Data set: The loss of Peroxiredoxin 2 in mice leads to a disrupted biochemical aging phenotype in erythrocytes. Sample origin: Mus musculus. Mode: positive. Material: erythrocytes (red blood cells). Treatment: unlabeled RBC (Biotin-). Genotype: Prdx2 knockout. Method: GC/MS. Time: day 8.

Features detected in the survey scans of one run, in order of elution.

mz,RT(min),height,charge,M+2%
53.2,9.73,9.1e4,-,-
99.1,9.73,8.9e4,-,-
60.2,9.73,7.6e4,-,-
105.2,9.73,7.5e4,-,-
114.1,9.73,7.3e4,-,-
128.0,9.73,1.9e5,-,-
67.1,9.73,1.9e5,-,-
144.2,9.73,1.8e5,-,-
70.1,9.73,1.6e5,-,-
84.2,9.73,1.2e5,-,-
115.0,9.73,1.0e5,-,-
95.7,9.73,1.1e5,-,-
356.3,9.75,2.3e5,-,-
285.0,9.75,1.1e5,-,-
256.2,9.75,1.0e5,-,-
313.1,9.75,9.6e4,-,-
373.3,9.75,9.6e4,1,-
217.3,9.75,8.1e4,-,-
101.1,9.75,2.4e5,-,-
341.2,9.75,2.0e5,1,-
387.2,9.75,1.6e5,1,-
445.2,9.75,1.5e5,-,-
355.3,9.75,1.4e5,-,-
218.3,9.75,1.3e5,-,-
316.2,9.75,1.3e5,-,-
297.5,9.75,1.3e5,-,-
208.2,9.75,1.3e5,-,-
314.0,9.75,1.2e5,-,-
241.3,9.75,1.1e5,-,-
370.3,9.75,1.1e5,-,-
191.0,9.75,1.1e5,-,-
206.1,9.75,9.3e4,-,-
193.2,9.75,9.2e4,-,-
205.2,9.75,8.0e4,-,-
145.8,9.75,7.8e4,-,-
219.3,9.75,7.5e4,-,-
389.3,9.75,7.4e4,-,-
134.1,9.75,7.2e4,-,-
240.7,9.75,6.8e4,-,-
103.1,9.75,3.1e5,-,-
298.2,9.75,1.9e5,-,-
59.1,9.75,1.6e5,-,-
146.6,9.75,1.5e5,-,-
218.1,9.75,1.3e5,-,-
296.8,9.75,9.6e4,-,-
102.2,9.75,7.9e4,-,-
191.2,9.76,8.4e4,-,-
221.2,9.76,7.2e4,-,-
217.1,9.80,7.0e4,-,-
281.1,9.81,8.9e4,-,-
267.2,9.81,7.0e4,-,-
221.1,9.82,1.6e5,1,-
341.0,9.82,9.5e4,-,-
331.2,9.83,3.2e5,1,13
269.2,9.83,1.9e5,1,-
165.0,9.83,8.8e4,-,-
119.2,9.84,8.5e4,-,-
315.0,9.84,6.9e4,-,-
252.1,9.84,1.1e5,-,-
195.1,9.84,1.1e5,-,-
346.1,9.84,1.0e5,-,-
91.1,9.84,7.2e4,-,-
245.2,9.85,3.3e5,1,16
154.2,9.85,1.9e5,-,-
209.1,9.85,1.4e5,1,20
139.1,9.85,1.3e5,-,-
114.2,9.85,1.2e5,-,-
126.2,9.85,1.0e5,-,-
145.1,9.85,1.0e5,-,-
130.1,9.85,9.3e4,-,-
202.7,9.85,8.9e4,-,-
347.2,9.85,8.2e4,-,-
132.1,9.85,7.8e4,-,-
153.3,9.85,7.7e4,-,-
74.1,9.85,2.9e5,-,-
72.0,9.85,2.9e5,-,-
128.1,9.85,1.9e5,-,-
131.1,9.85,1.8e5,-,-
149.1,9.85,1.7e5,-,-
116.2,9.85,1.6e5,-,-
148.2,9.85,1.5e5,-,-
218.1,9.85,1.4e5,1,-
203.3,9.85,1.1e5,-,-
144.6,9.85,9.6e4,-,-
133.0,9.85,9.4e4,-,-
59.0,9.85,9.0e4,-,-
56.2,9.85,8.9e4,-,-
229.2,9.85,8.8e4,-,-
100.0,9.85,8.5e4,-,-
145.5,9.85,8.4e4,-,-
129.1,9.85,8.1e4,-,-
115.1,9.85,8.1e4,-,-
301.3,9.85,7.2e4,1,-
204.2,9.85,7.5e4,-,-
96.0,9.88,8.3e4,-,-
145.9,9.90,7.1e4,-,-
281.2,9.91,7.8e4,-,-
281.0,9.92,8.8e4,-,-
312.2,9.98,8.6e4,-,-
221.2,9.99,8.5e4,-,-
145.0,10.03,6.8e4,-,-
357.1,10.03,1.9e5,-,-
315.1,10.03,1.2e5,1,-
210.1,10.03,1.2e5,-,-
222.3,10.03,9.7e4,-,-
169.3,10.03,8.8e4,-,-
209.1,10.03,7.9e4,-,-
238.3,10.03,7.5e4,-,-
128.3,10.03,7.4e4,-,-
387.3,10.03,7.2e4,-,-
101.1,10.04,3.3e5,-,-
301.2,10.04,3.2e5,-,-
103.0,10.04,3.2e5,-,-
130.1,10.04,3.1e5,-,-
211.2,10.04,2.5e5,-,-
203.2,10.04,1.8e5,-,-
328.2,10.04,1.8e5,1,-
102.1,10.04,1.7e5,-,-
303.1,10.04,1.5e5,1,-
176.1,10.04,1.3e5,-,-
212.1,10.04,1.3e5,-,-
190.6,10.04,1.2e5,-,-
191.3,10.04,1.2e5,-,-
77.2,10.04,1.1e5,-,-
86.1,10.04,1.1e5,-,-
119.1,10.04,1.1e5,-,-
134.1,10.04,1.0e5,-,-
63.1,10.04,1.0e5,-,-
145.3,10.04,9.7e4,-,-
196.2,10.04,9.0e4,-,-
129.2,10.04,9.0e4,-,-
56.2,10.04,8.8e4,-,-
124.2,10.04,8.5e4,-,-
161.1,10.04,7.9e4,-,-
194.2,10.04,7.0e4,-,-
97.8,10.04,6.8e4,-,-
71.2,10.04,3.0e5,-,-
224.1,10.04,2.9e5,-,-
89.1,10.04,2.7e5,-,-
58.1,10.04,2.7e5,-,-
215.6,10.04,2.6e5,-,-
127.0,10.04,2.3e5,-,-
99.2,10.04,2.2e5,-,-
91.1,10.04,2.0e5,-,-
117.1,10.04,1.8e5,-,-
160.1,10.04,1.8e5,-,-
223.2,10.04,1.8e5,-,-
77.0,10.04,1.7e5,-,-
213.0,10.04,1.6e5,-,-
163.0,10.04,1.6e5,1,26
57.1,10.04,1.4e5,-,-
174.2,10.04,1.3e5,-,-
70.1,10.04,1.3e5,-,-
214.7,10.04,1.2e5,-,-
144.1,10.04,1.1e5,-,-
213.9,10.04,1.0e5,-,-
115.0,10.04,1.0e5,-,-
87.1,10.04,9.7e4,-,-
104.0,10.04,9.3e4,-,-
61.0,10.04,8.6e4,-,-
60.1,10.04,8.6e4,-,-
116.1,10.04,8.5e4,-,-
55.1,10.04,7.2e4,-,-
118.2,10.04,7.1e4,-,-
169.0,10.04,7.1e4,-,-
237.8,10.04,6.7e4,-,-
175.1,10.05,1.0e5,-,-
90.2,10.05,8.2e4,-,-
98.7,10.05,7.8e4,-,-
595.1,10.05,8.7e4,-,-
281.1,10.05,9.6e4,-,-
280.3,10.07,1.5e5,-,-
217.3,10.07,7.4e4,-,-
271.2,10.12,7.9e4,-,-
242.2,10.12,7.9e4,-,-
273.2,10.12,3.3e5,1,14
241.2,10.12,1.4e5,-,-
145.9,10.12,1.4e5,-,-
229.0,10.12,1.2e5,-,-
148.1,10.12,1.2e5,-,-
191.2,10.12,1.0e5,-,-
375.1,10.12,6.9e4,1,-
363.2,10.12,6.9e4,-,-
200.1,10.12,1.4e5,-,-
204.1,10.12,1.1e5,-,-
86.1,10.12,9.5e4,-,-
59.2,10.12,9.3e4,-,-
72.4,10.13,2.1e5,-,-
175.3,10.13,1.2e5,-,-
190.6,10.13,9.2e4,-,-
214.2,10.13,8.3e4,-,-
201.1,10.13,8.1e4,-,-
216.2,10.13,7.1e4,-,-
146.1,10.13,6.9e4,-,-
255.5,10.17,7.7e4,-,-
100.1,10.17,7.2e4,-,-
256.3,10.17,3.3e5,1,14
142.2,10.17,2.6e5,-,-
156.2,10.17,1.4e5,-,-
70.1,10.17,1.3e5,-,-
